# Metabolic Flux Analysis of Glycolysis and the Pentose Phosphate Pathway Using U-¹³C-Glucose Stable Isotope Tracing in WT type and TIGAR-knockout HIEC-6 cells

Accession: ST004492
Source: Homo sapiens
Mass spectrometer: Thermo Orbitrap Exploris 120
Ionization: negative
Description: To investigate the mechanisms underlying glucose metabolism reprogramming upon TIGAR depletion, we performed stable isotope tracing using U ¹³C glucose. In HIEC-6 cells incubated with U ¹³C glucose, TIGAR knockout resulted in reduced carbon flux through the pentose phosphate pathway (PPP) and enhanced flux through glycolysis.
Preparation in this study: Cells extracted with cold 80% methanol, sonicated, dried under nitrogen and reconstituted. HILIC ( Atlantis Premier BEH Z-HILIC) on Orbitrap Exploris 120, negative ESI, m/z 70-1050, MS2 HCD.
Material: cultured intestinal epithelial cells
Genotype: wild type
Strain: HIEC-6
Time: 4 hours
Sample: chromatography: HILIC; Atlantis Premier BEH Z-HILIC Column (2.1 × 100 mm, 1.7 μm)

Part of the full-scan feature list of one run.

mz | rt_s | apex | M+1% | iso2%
99.056 | 271 | 3.4e5 | - | -
417.098 | 271 | 2.7e5 | - | -
753.200 | 271 | 2.1e5 | - | -
96.009 | 271 | 1.8e5 | - | -
357.077 | 271 | 1.7e5 | - | -
814.224 | 271 | 1.7e5 | - | -
78.279 | 271 | 1.4e5 | - | -
314.110 | 271 | 1.2e6 | - | -
160.935 | 271 | 1.0e6 | - | -
117.929 | 271 | 5.1e5 | - | -
262.001 | 271 | 4.8e5 | - | -
203.020 | 272 | 7.9e5 | - | -
309.068 | 272 | 4.4e5 | - | -
499.101 | 272 | 3.8e5 | 16 | -
581.104 | 272 | 3.8e5 | - | -
322.113 | 272 | 2.9e5 | - | -
723.128 | 272 | 2.8e5 | - | -
261.003 | 272 | 2.7e5 | - | -
663.107 | 272 | 2.1e5 | - | -
641.125 | 272 | 3.8e5 | - | -
331.050 | 272 | 3.5e5 | - | -
805.132 | 272 | 1.9e5 | - | -
145.081 | 272 | 1.5e5 | - | -
413.053 | 273 | 6.4e5 | 10 | -
159.939 | 273 | 6.1e5 | - | -
249.047 | 273 | 4.9e5 | - | -
391.071 | 273 | 4.5e5 | - | -
473.074 | 273 | 4.2e5 | - | -
495.056 | 273 | 3.8e5 | - | -
555.077 | 273 | 3.7e5 | 22 | -
577.059 | 273 | 3.6e5 | - | -
659.062 | 273 | 2.0e5 | - | -
829.093 | 273 | 1.7e5 | - | -
508.009 | 273 | 1.6e5 | 37 | -
637.080 | 273 | 2.4e5 | - | -
683.023 | 273 | 2.2e5 | - | -
743.045 | 273 | 2.2e5 | 30 | -
719.083 | 273 | 1.8e5 | - | -
507.012 | 273 | 1.6e5 | - | -
765.027 | 273 | 1.5e5 | - | -
117.929 | 273 | 1.3e6 | - | -
114.934 | 273 | 6.6e5 | - | -
825.048 | 273 | 2.0e5 | 20 | -
85.004 | 273 | 3.7e5 | - | -
232.925 | 273 | 2.3e5 | - | -
551.032 | 274 | 6.2e5 | 16 | -
317.977 | 274 | 4.7e5 | - | -
563.986 | 274 | 1.5e5 | 32 | -
195.906 | 274 | 1.3e6 | 9 | -
272.883 | 274 | 8.4e5 | - | -
172.958 | 274 | 6.3e5 | - | -
314.930 | 274 | 5.0e5 | - | -
633.035 | 274 | 4.3e5 | 18 | -
399.980 | 274 | 4.1e5 | - | -
656.997 | 274 | 3.8e5 | 15 | -
82.954 | 274 | 3.0e5 | - | -
273.883 | 274 | 1.8e5 | - | -
236.953 | 274 | 1.3e6 | - | -
387.026 | 274 | 1.2e6 | 13 | -
154.947 | 274 | 9.6e5 | - | -
114.934 | 274 | 8.5e5 | - | -
469.029 | 274 | 6.6e5 | 14 | -
481.983 | 274 | 6.2e5 | 18 | -
192.911 | 274 | 4.5e5 | - | -
176.895 | 274 | 4.0e5 | - | -
480.985 | 274 | 3.3e5 | - | -
574.993 | 274 | 3.3e5 | 18 | -
739.000 | 274 | 2.7e5 | 28 | -
410.987 | 274 | 2.5e5 | - | -
218.942 | 274 | 2.3e5 | - | -
237.953 | 274 | 2.3e5 | - | -
196.903 | 274 | 2.0e5 | - | -
821.003 | 274 | 1.6e5 | - | -
223.020 | 275 | 1.3e6 | 8 | -
118.927 | 275 | 4.6e5 | - | -
196.994 | 275 | 3.7e5 | - | -
178.984 | 275 | 2.3e5 | - | -
316.979 | 275 | 2.2e5 | - | -
238.913 | 275 | 2.2e5 | - | -
177.903 | 275 | 1.6e5 | - | -
345.015 | 275 | 1.6e5 | - | -
159.939 | 275 | 6.6e5 | - | -
142.925 | 275 | 3.5e5 | - | -
492.990 | 275 | 1.7e5 | - | -
562.988 | 275 | 1.5e5 | - | -
160.936 | 275 | 1.4e6 | - | -
161.936 | 275 | 1.7e5 | 17 | -
128.035 | 276 | 1.2e6 | - | -
398.982 | 276 | 2.3e5 | - | -
160.936 | 276 | 1.0e6 | - | -
173.093 | 276 | 7.6e5 | 10 | -
645.014 | 276 | 2.3e5 | - | -
322.113 | 276 | 1.5e5 | - | -
223.020 | 276 | 1.2e6 | - | -
152.996 | 276 | 9.8e5 | - | -
286.102 | 276 | 7.9e5 | - | -
89.024 | 276 | 7.6e5 | - | -
253.144 | 276 | 2.2e5 | - | -
156.945 | 276 | 2.0e5 | - | -
832.097 | 276 | 1.7e5 | 44 | -
